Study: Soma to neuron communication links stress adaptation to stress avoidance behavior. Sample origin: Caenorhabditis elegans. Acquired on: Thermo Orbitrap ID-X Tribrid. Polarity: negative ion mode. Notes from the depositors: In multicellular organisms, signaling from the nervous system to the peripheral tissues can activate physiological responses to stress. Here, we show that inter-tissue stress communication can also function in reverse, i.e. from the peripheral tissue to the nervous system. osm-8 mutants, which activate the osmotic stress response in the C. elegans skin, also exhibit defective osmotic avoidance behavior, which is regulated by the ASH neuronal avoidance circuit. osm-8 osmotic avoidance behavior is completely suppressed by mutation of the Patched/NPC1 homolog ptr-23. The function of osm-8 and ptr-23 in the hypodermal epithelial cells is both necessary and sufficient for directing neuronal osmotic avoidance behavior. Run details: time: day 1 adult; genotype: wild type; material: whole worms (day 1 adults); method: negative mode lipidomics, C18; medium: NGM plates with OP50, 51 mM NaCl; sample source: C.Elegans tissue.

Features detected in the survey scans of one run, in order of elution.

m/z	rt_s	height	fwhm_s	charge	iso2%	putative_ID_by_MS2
596.526	784	1.5e6	9	1	8
818.591	787	3.1e6	14	1	14
723.520	787	2.6e6	11	1	13
728.523	788	8.4e6	11	1	11	PE 35:2, C40H76NO8P [M-H]-
775.548	790	6.9e6	9	1	14	PG 36:1, C42H81O10P [M-H]-
844.606	791	1.5e7	14	1	15	PC 36:2, C44H84NO8P [M+CH3COO]-
527.504	796	5.7e5	9	1	-
740.523	801	2.7e6	8	1	12	PE 36:3, C41H76NO8P [M-H]-
690.507	802	7.7e5	9	1	12	PE 32:0, C37H74NO8P [M-H]-
367.358	805	4.5e6	9	1	3
457.426	807	1.4e6	9	1	-
716.523	807	9.5e5	20	-	-	PE 34:1, C39H76NO8P [M-H]-
543.463	807	8.0e5	8	1	-
778.538	808	2.1e6	9	1	15
852.611	808	7.4e5	9	1	16
762.543	808	6.9e5	9	1	15	C44H78NO7P [M-H]-
786.564	808	5.4e5	11	1	15
495.478	810	1.6e6	9	1	6
868.606	811	6.3e5	8	1	-	PC 38:4, C46H84NO8P [M+CH3COO]-
754.538	816	2.4e6	9	1	12
818.591	816	5.9e5	11	1	16
766.538	817	3.5e6	9	1	13
870.621	819	2.0e6	11	1	17	PC 38:3, C46H86NO8P [M+CH3COO]-
770.569	819	9.9e5	9	1	13	C43H82NO8P [M-H]-
685.504	824	2.9e6	11	1	12
882.621	825	3.6e6	9	1	18	PC 39:4, C47H86NO8P [M+CH3COO]-
726.544	827	6.7e5	9	1	8	C41H78NO7P [M-H]-
748.528	830	2.6e7	9	1	12
754.538	830	3.3e6	9	1	12	PE 37:3, C42H78NO8P [M-H]-
778.538	834	2.4e6	9	1	15	PE 39:5, C44H78NO8P [M-H]-
806.590	834	5.0e5	11	1	-	PC 33:0, C41H82NO8P [M+CH3COO]-
716.523	836	1.0e7	12	1	12
742.539	837	2.2e7	9	1	11
832.606	839	4.3e6	11	1	14
301.166	840	4.2e6	14	1	7
361.187	840	7.1e5	14	1	7	C17H29O8-
844.606	845	6.7e6	9	1	15	PC 36:2, C44H84NO8P [M+CH3COO]-
724.528	849	1.1e6	9	-	-	C41H75NO7P-
756.554	852	6.4e5	8	1	-
766.538	854	2.4e6	9	1	12
725.533	854	5.8e5	12	1	-
750.543	855	6.1e6	9	1	12	C43H78NO7P [M-H]-
833.638	857	4.9e6	11	1	14
685.598	860	4.7e6	8	1	12
716.522	860	3.1e6	9	1	11
381.373	860	1.7e6	9	1	4
768.554	860	1.4e6	12	1	-	PE 38:3, C43H80NO8P [M-H]-
699.577	862	3.9e7	8	1	12
858.621	862	2.1e6	17	1	16	PC 37:2, C45H86NO8P [M+CH3COO]-
832.606	862	1.6e6	14	1	16
702.552	862	7.4e5	8	1	11
673.504	863	1.3e6	9	1	-
894.621	865	5.4e5	9	1	-	PC 40:5, C48H86NO8P [M+CH3COO]-
699.520	866	1.5e7	9	1	12
780.554	866	1.8e6	8	1	-
724.528	868	2.4e6	8	1	-	C41H76NO7P [M-H]-
870.621	869	1.0e6	9	1	15	PC 38:3, C46H86NO8P [M+CH3COO]-
712.528	871	1.8e6	11	1	-	C40H76NO7P [M-H]-
742.538	872	1.5e7	8	1	12
704.523	874	3.1e6	9	1	11	PE 33:0, C38H76NO8P [M-H]-
557.478	875	4.2e6	8	1	8
685.598	875	5.5e5	8	1	-
730.538	877	1.8e7	8	1	11
786.564	877	4.6e6	8	1	15
865.663	877	1.8e6	9	1	17
820.606	878	6.5e5	8	1	8	PC 34:0, C42H84NO8P [M+CH3COO]-
812.541	878	5.1e5	8	1	-
687.520	881	8.0e5	8	1	-
750.543	883	7.9e6	8	1	12	C43H78NO7P [M-H]-
381.373	883	2.0e6	8	1	5
858.622	884	1.9e7	11	1	15	PC 37:2, C45H86NO8P [M+CH3COO]-
832.606	886	1.8e6	11	1	13	PC 35:1, C43H84NO8P [M+CH3COO]-
610.541	886	1.3e6	8	1	11	C35H69NO3 [M+CH3COO]-
725.536	886	7.6e5	11	-	-
699.577	890	4.0e6	8	1	12
762.543	894	2.9e6	8	1	13	C44H78NO7P [M-H]-
714.543	894	1.9e6	11	1	12
713.557	895	3.2e6	8	1	28
730.538	898	7.7e6	11	1	11
845.671	898	3.1e6	8	1	16
792.554	898	2.8e6	8	1	14	PE 40:5, C45H80NO8P [M-H]-
788.580	898	1.6e6	9	1	13
595.542	898	1.4e6	9	1	8	C36H71N2O4-
726.544	901	4.4e6	8	1	12	C41H77NO7P-
675.520	901	1.0e6	9	1	-
738.543	901	7.2e5	20	1	-	C42H77NO7P-
768.554	903	5.1e6	8	1	13
817.643	904	3.5e6	11	1	14	C45H90N2O8P-
687.520	904	3.4e6	8	1	11
752.559	904	2.4e6	8	1	12
784.585	904	1.2e6	8	1	13	C44H84NO8P [M-H]-
884.637	906	1.7e6	9	1	17	PC 39:3, C47H88NO8P [M+CH3COO]-
713.593	906	8.8e5	8	1	-	C42H81O8-
700.528	907	1.6e6	8	-	-	C39H76NO7P [M-H]-
750.543	912	9.2e6	8	1	-	C43H77NO7P-
718.539	912	2.6e6	8	1	12	PE 34:0, C39H78NO8P [M-H]-
715.609	913	1.3e7	8	1	11	C42H83O8-
740.559	913	4.7e6	9	1	11
718.583	913	1.2e6	8	1	10
571.494	916	4.1e6	8	1	8
728.559	916	3.8e6	8	1	10	C41H80NO7P [M-H]-
701.535	916	1.8e6	11	-	-
872.637	916	1.1e6	12	1	-	PC 38:2, C46H88NO8P [M+CH3COO]-
764.559	916	6.6e5	9	1	-	C44H79NO7P-
847.653	918	2.0e7	9	1	14
756.554	918	1.9e7	8	1	11
730.538	919	1.1e7	9	1	13	PE 35:1, C40H78NO8P [M-H]-
830.635	919	2.8e6	8	1	17	C44H85NO9 [M+CH3COO]-
846.621	921	4.5e6	11	1	13	PC 36:1, C44H86NO8P [M+CH3COO]-
700.528	921	6.6e5	8	-	-
713.535	922	8.6e5	9	-	-
687.520	924	2.7e6	8	-	-
702.543	926	2.3e6	9	1	10	C39H77NO7P-
395.389	927	1.8e6	8	1	-
715.575	927	6.8e5	9	1	-
726.544	929	3.7e7	8	1	11	C41H78NO7P [M-H]-
663.520	929	1.4e6	8	1	11
1454.095	929	1.0e6	6	1	41	C82H155N2O14P2-
808.546	929	7.6e5	9	1	13
800.580	929	5.9e5	8	1	-	C44H84NO9P [M-H]-
768.554	929	5.2e5	8	1	-	PE 38:3, C43H80NO8P [M-H]-
718.538	930	1.0e6	8	1	14	PE 34:0, C39H78NO8P [M-H]-
752.559	932	1.9e6	8	1	-	C43H80NO7P [M-H]-
862.661	932	1.6e6	8	1	17	C47H92NO12-
555.535	932	5.8e5	8	1	-
688.528	933	4.0e6	8	1	9	C38H75NO7P-
879.679	933	8.1e5	8	1	15
782.569	936	1.3e6	8	1	11
523.509	936	7.1e5	8	1	-
872.637	938	1.9e6	11	1	17	PC 38:2, C46H88NO8P [M+CH3COO]-
745.586	938	1.3e6	8	1	15	C41H82N2O7P-
794.569	938	1.2e6	8	1	14	PE 40:4, C45H82NO8P [M-H]-
764.559	938	8.4e5	8	1	-
702.542	939	1.1e6	9	1	-	C39H77NO7P-
766.575	939	5.2e5	9	1	12
701.536	941	1.4e6	8	-	-
754.574	941	5.6e5	15	1	12	C43H81NO7P-
713.536	942	8.6e6	8	-	-
571.494	942	8.9e5	6	1	-
770.569	945	2.6e6	8	1	12	PE 38:2, C43H82NO8P [M-H]-
1458.126	945	1.0e6	6	1	-	C82H159N2O14P2-
810.562	945	8.1e5	8	1	-
741.319	945	5.8e5	9	1	-
738.345	945	5.1e5	9	1	-
728.559	947	3.0e7	8	1	11
395.389	947	6.2e6	8	1	5
485.457	947	1.4e6	8	1	6
654.567	948	4.9e6	9	1	-	C39H76NO6-
594.546	948	1.9e6	8	1	9
690.543	948	1.8e6	8	1	9	C38H77NO7P-
806.569	948	1.0e6	6	1	13	PE 41:5, C46H82NO8P [M-H]-
1474.121	948	7.3e5	8	1	51
744.554	950	2.2e7	9	1	12
740.559	950	1.7e6	9	1	13	C42H79NO7P-
657.542	950	8.6e5	8	1	-
714.543	951	9.4e6	9	1	-	C40H77NO7P-
699.541	951	1.2e6	9	1	13
834.622	951	9.1e5	8	1	11	PC 35:0, C43H86NO8P [M+CH3COO]-
861.669	951	7.4e5	9	1	-	C47H94N2O9P-
752.559	953	1.4e7	6	1	13
872.637	954	4.0e6	8	1	16	PC 38:2, C46H88NO8P [M+CH3COO]-
689.535	954	8.3e5	12	-	-
782.569	954	6.4e5	8	1	-
831.659	957	1.8e7	9	1	14
686.593	957	3.7e6	8	1	10	C40H80NO7-
626.572	957	1.9e6	8	1	9	C38H76NO5-
677.535	959	2.1e6	9	1	12
913.661	959	5.8e5	11	1	16
764.559	961	8.9e5	6	1	-
695.582	961	6.2e5	8	1	-	C42H79O7-
711.614	962	5.5e5	6	1	-
742.575	964	1.8e6	6	1	12
680.583	964	6.5e5	8	1	-
713.630	965	2.6e6	6	1	13
844.651	967	2.8e7	6	1	15	C47H90NO11-
727.609	967	1.7e7	6	1	13	C43H83O8-
716.560	967	6.0e6	9	1	11	C40H80NO7P [M-H]-
784.629	967	4.1e6	6	1	12	C45H86NO9-
847.625	967	2.3e6	6	1	15
730.583	967	1.3e6	6	1	-
820.606	967	8.0e5	8	1	37
926.654	967	7.4e5	8	1	18
861.668	968	6.0e6	9	1	19	C47H94N2O9P-
714.544	970	1.0e7	8	1	-	C40H78NO7P [M-H]-
754.574	970	4.1e6	8	1	13	C43H82NO7P [M-H]-
727.552	970	7.1e5	8	-	-
701.536	973	2.7e7	6	1	12
651.520	973	1.8e6	14	-	-
704.510	973	6.5e5	9	1	12
729.591	974	3.5e6	8	1	11
770.569	976	4.5e6	11	1	13	PE 38:2, C43H82NO8P [M-H]-
740.559	976	3.6e6	15	1	-	C42H80NO7P [M-H]-
713.629	976	3.3e6	6	1	13
732.554	976	2.0e6	8	1	12
699.541	976	8.8e5	8	1	-
759.573	977	7.5e5	9	1	-
876.677	977	7.3e5	6	1	-	C48H94NO12-
893.695	979	2.9e6	8	1	17
652.523	979	7.8e5	14	-	-
646.564	980	1.3e6	6	1	-
